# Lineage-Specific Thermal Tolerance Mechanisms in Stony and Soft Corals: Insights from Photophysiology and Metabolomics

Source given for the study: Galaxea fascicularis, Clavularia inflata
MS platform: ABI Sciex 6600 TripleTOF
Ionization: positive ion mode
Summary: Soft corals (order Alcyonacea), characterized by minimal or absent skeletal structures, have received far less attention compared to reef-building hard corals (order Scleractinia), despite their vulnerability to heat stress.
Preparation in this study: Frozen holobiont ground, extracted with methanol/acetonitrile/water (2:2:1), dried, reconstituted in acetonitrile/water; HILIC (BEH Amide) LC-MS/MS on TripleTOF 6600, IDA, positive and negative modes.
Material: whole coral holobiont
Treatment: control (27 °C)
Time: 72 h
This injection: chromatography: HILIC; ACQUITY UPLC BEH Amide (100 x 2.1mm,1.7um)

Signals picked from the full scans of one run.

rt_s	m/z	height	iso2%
134	740.584	2.6e6	-
134	598.576	1.4e6	-
134	760.607	1.4e6	-
134	785.614	1.2e6	-
134	966.578	1.1e6	-
135	230.102	8.8e6	-
135	954.681	2.2e6	-
135	456.388	2.1e6	-
135	570.546	1.7e6	-
135	722.536	1.1e6	-
135	77.178	1.1e6	-
136	714.567	8.3e6	-
136	556.530	2.5e6	-
136	140.082	1.4e6	-
136	207.124	1.1e6	-
136	691.570	5.6e6	-
136	226.107	4.7e6	-
136	333.129	3.9e6	-
136	194.081	3.1e6	-
136	252.269	1.7e6	-
136	257.081	1.6e6	-
136	75.397	1.5e6	-
136	464.385	1.4e6	-
136	730.563	1.4e6	-
136	208.097	1.3e6	-
137	665.555	1.2e7	-
137	259.129	2.4e6	-
137	350.284	2.0e6	-
137	565.262	1.7e6	-
137	378.129	1.7e6	-
137	146.071	1.3e6	-
137	560.306	1.2e6	-
137	184.087	1.1e6	-
138	726.567	1.1e7	-
138	524.395	5.0e6	-
138	96.955	4.4e6	-
138	900.550	3.0e6	-
138	97.619	2.1e6	-
138	724.551	2.1e6	-
138	441.369	1.8e6	-
